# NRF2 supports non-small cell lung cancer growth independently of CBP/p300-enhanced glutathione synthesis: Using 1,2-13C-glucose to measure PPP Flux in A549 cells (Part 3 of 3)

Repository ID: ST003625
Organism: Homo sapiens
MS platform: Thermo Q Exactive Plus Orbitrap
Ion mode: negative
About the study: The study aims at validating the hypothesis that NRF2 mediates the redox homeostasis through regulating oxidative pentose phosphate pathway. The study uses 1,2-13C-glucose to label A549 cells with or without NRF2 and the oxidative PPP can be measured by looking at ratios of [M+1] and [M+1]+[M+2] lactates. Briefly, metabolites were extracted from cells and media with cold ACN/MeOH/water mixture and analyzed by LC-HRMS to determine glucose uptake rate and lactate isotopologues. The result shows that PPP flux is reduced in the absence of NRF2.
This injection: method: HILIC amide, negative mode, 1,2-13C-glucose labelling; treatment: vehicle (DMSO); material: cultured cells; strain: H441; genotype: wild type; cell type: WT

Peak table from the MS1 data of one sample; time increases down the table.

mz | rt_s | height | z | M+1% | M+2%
484.968 | 313 | 1.8e6 | - | - | -
405.002 | 313 | 6.6e5 | - | - | -
114.935 | 313 | 4.6e5 | - | - | -
115.039 | 313 | 4.4e5 | - | - | -
239.016 | 313 | 3.8e5 | - | - | -
485.972 | 313 | 1.1e6 | - | - | -
504.944 | 313 | 3.5e5 | 1 | 52 | -
113.014 | 313 | 3.1e5 | - | - | -
425.081 | 314 | 1.6e6 | 1 | 17 | 8
174.946 | 314 | 1.6e6 | - | - | -
119.016 | 314 | 8.7e5 | - | - | -
306.066 | 314 | 7.5e5 | 2 | 27 | -
396.602 | 314 | 7.2e5 | 2 | 33 | -
172.957 | 314 | 1.7e6 | - | - | -
196.994 | 314 | 1.0e6 | - | - | -
316.060 | 314 | 9.4e5 | 2 | 33 | -
67.906 | 314 | 5.1e5 | - | - | -
272.089 | 314 | 4.5e5 | - | - | -
307.069 | 314 | 3.8e5 | - | - | -
633.128 | 315 | 5.8e5 | 1 | 29 | -
304.061 | 315 | 3.7e5 | - | - | -
333.029 | 315 | 5.9e5 | 2 | 27 | -
132.963 | 315 | 5.3e5 | 1 | 10 | 13
61.017 | 315 | 5.0e6 | - | - | -
111.008 | 316 | 1.3e6 | - | - | -
117.009 | 316 | 6.8e5 | - | - | -
90.046 | 316 | 4.9e5 | - | - | -
61.987 | 317 | 1.5e6 | - | - | -
91.030 | 317 | 1.2e6 | - | - | -
89.023 | 317 | 2.7e6 | - | - | -
127.000 | 317 | 2.6e6 | - | - | -
111.008 | 317 | 1.5e6 | - | - | -
114.935 | 317 | 4.0e5 | - | - | -
133.008 | 317 | 5.4e5 | - | - | -
88.039 | 317 | 1.9e6 | - | - | -
113.014 | 317 | 3.8e5 | - | - | -
89.023 | 318 | 2.5e6 | - | - | -
111.008 | 318 | 1.6e6 | - | - | -
158.938 | 318 | 3.6e5 | - | - | -
155.001 | 318 | 3.2e6 | - | - | -
61.987 | 318 | 1.8e6 | - | - | -
194.946 | 318 | 9.9e5 | - | - | -
343.002 | 318 | 7.9e5 | - | - | -
156.981 | 318 | 7.3e5 | - | - | -
96.959 | 319 | 4.8e5 | - | - | -
127.000 | 319 | 2.7e6 | - | - | -
481.978 | 319 | 1.4e6 | 1 | 37 | -
402.011 | 319 | 3.5e5 | - | - | -
196.894 | 320 | 1.1e6 | - | - | -
60.992 | 320 | 1.1e6 | - | - | -
252.999 | 320 | 6.5e5 | 1 | 9 | -
133.009 | 320 | 5.6e5 | - | - | -
113.014 | 320 | 4.4e5 | - | - | -
483.984 | 320 | 3.3e5 | - | - | -
111.008 | 320 | 1.7e6 | - | - | -
176.935 | 320 | 8.4e5 | - | - | -
78.958 | 321 | 4.3e6 | - | - | -
338.989 | 321 | 1.2e6 | - | - | -
155.001 | 321 | 3.2e6 | - | - | -
340.996 | 321 | 3.1e6 | - | - | -
159.113 | 321 | 1.6e6 | 1 | 8 | -
88.039 | 322 | 1.8e6 | - | - | -
87.007 | 322 | 3.9e5 | - | - | -
116.927 | 322 | 1.1e6 | - | - | -
88.039 | 323 | 1.8e6 | - | - | -
61.987 | 323 | 1.9e6 | - | - | -
171.910 | 323 | 3.5e5 | - | - | -
89.023 | 323 | 2.7e6 | - | - | -
173.008 | 323 | 5.4e5 | 1 | 17 | -
132.963 | 324 | 7.1e5 | 1 | 10 | 12
91.030 | 324 | 1.3e6 | - | - | -
116.927 | 324 | 1.1e6 | - | - | -
133.008 | 324 | 7.2e5 | - | - | -
61.987 | 325 | 2.3e6 | - | - | -
117.009 | 325 | 8.6e5 | - | - | -
255.107 | 325 | 7.8e5 | - | - | -
132.965 | 325 | 5.9e5 | 1 | 12 | 14
131.082 | 325 | 3.1e6 | 1 | 8 | -
91.030 | 325 | 1.2e6 | - | - | -
119.016 | 325 | 8.7e5 | - | - | -
133.063 | 325 | 8.2e5 | 1 | 9 | -
293.063 | 325 | 3.4e5 | - | - | -
271.081 | 325 | 3.4e5 | - | - | -
89.023 | 325 | 3.1e6 | - | - | -
133.015 | 325 | 1.6e6 | - | - | -
145.097 | 326 | 2.9e6 | - | - | -
88.039 | 326 | 1.7e6 | - | - | -
306.077 | 326 | 6.6e5 | - | - | -
119.016 | 326 | 9.9e5 | - | - | -
116.927 | 327 | 1.1e6 | - | - | -
78.958 | 327 | 3.1e6 | - | - | -
133.019 | 327 | 8.1e5 | - | - | -
89.023 | 327 | 2.9e6 | - | - | -
61.987 | 327 | 2.3e6 | - | - | -
91.030 | 327 | 1.3e6 | - | - | -
87.008 | 328 | 3.9e5 | - | - | -
89.023 | 329 | 2.8e6 | - | - | -
132.963 | 329 | 6.8e5 | - | - | -
91.030 | 329 | 1.2e6 | - | - | -
132.964 | 330 | 7.0e5 | - | - | -
